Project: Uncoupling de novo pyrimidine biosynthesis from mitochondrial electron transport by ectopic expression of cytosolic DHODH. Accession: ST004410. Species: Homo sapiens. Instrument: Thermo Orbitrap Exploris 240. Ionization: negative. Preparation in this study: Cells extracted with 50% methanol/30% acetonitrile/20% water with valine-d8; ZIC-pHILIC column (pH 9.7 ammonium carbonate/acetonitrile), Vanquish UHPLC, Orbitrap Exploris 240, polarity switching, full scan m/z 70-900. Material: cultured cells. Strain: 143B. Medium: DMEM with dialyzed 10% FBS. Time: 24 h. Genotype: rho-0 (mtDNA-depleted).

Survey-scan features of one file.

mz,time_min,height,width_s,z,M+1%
89.043,21.93,2.0e5,38,-,-
325.184,21.93,1.8e5,9,-,-
60.986,21.94,7.0e5,13,-,-
157.087,21.94,2.3e5,18,-,-
213.150,21.94,1.6e5,7,-,-
377.982,21.94,1.6e5,6,-,-
71.014,21.94,1.2e5,8,-,-
281.160,21.99,2.0e5,6,-,-
60.991,22.01,7.8e5,9,-,-
297.243,22.01,2.0e5,10,-,-
205.160,22.01,1.9e5,12,-,-
185.118,22.02,2.1e5,30,-,-
115.076,22.02,1.7e5,21,-,-
325.184,22.05,2.8e5,14,-,-
61.004,22.05,1.9e5,27,-,-
237.134,22.05,1.5e5,5,-,-
169.098,22.07,2.1e5,40,-,-
253.217,22.09,2.9e5,24,-,-
204.913,22.15,2.4e5,22,-,-
339.199,22.15,1.9e5,26,-,-
213.186,22.17,2.1e5,10,-,-
226.864,22.18,3.9e5,7,-,-
290.029,22.18,2.7e5,14,-,-
244.906,22.18,1.9e5,10,-,-
224.166,22.20,1.7e5,22,-,-
115.040,22.23,3.0e5,22,-,-
87.009,22.23,2.4e5,44,-,-
61.000,22.25,4.5e5,6,-,-
61.001,22.25,2.4e5,12,-,-
131.071,22.25,2.0e5,21,-,-
94.981,22.26,5.6e5,144,-,-
129.056,22.26,2.6e5,40,-,-
253.217,22.26,2.1e5,9,-,-
162.982,22.28,1.6e5,19,-,-
143.108,22.28,1.3e5,6,-,-
271.228,22.31,2.0e5,12,-,-
311.169,22.33,2.7e5,24,-,-
251.032,22.33,1.4e5,10,-,-
166.994,22.34,1.8e5,27,-,-
61.004,22.37,2.0e5,12,-,-
205.160,22.37,1.9e5,15,-,-
129.056,22.39,2.7e5,24,-,-
68.996,22.41,2.2e5,11,-,-
290.029,22.41,2.1e5,9,-,-
165.041,22.42,1.9e5,28,-,-
377.982,22.42,1.9e5,15,-,-
102.064,22.44,1.3e5,7,-,-
140.978,22.45,1.3e5,12,-,-
325.184,22.47,2.4e5,14,-,-
253.217,22.50,1.6e5,6,-,-
115.076,22.50,1.5e5,15,-,-
226.864,22.53,5.1e5,9,-,-
255.237,22.55,2.1e5,8,-,-
339.199,22.57,1.8e5,11,-,-
143.108,22.60,1.9e5,13,-,-
60.986,22.61,6.9e5,9,-,-
238.128,22.63,1.7e5,20,-,-
61.000,22.66,7.2e5,10,-,-
290.029,22.68,1.8e5,17,-,-
143.071,22.73,2.2e5,11,-,-
61.004,22.74,2.1e5,18,-,-
255.237,22.79,2.2e5,9,-,-
204.913,22.81,1.5e5,5,-,-
115.076,22.81,1.4e5,8,-,-
226.862,22.82,5.5e5,35,-,-
199.000,22.82,3.0e5,7,-,-
311.169,22.82,1.7e5,16,-,-
166.994,22.84,2.0e5,4,-,-
199.134,22.87,1.7e5,10,-,-
103.999,22.87,1.4e5,13,-,-
60.987,22.89,7.6e5,7,-,-
239.140,22.90,3.6e5,13,-,-
297.243,22.95,1.8e5,6,-,-
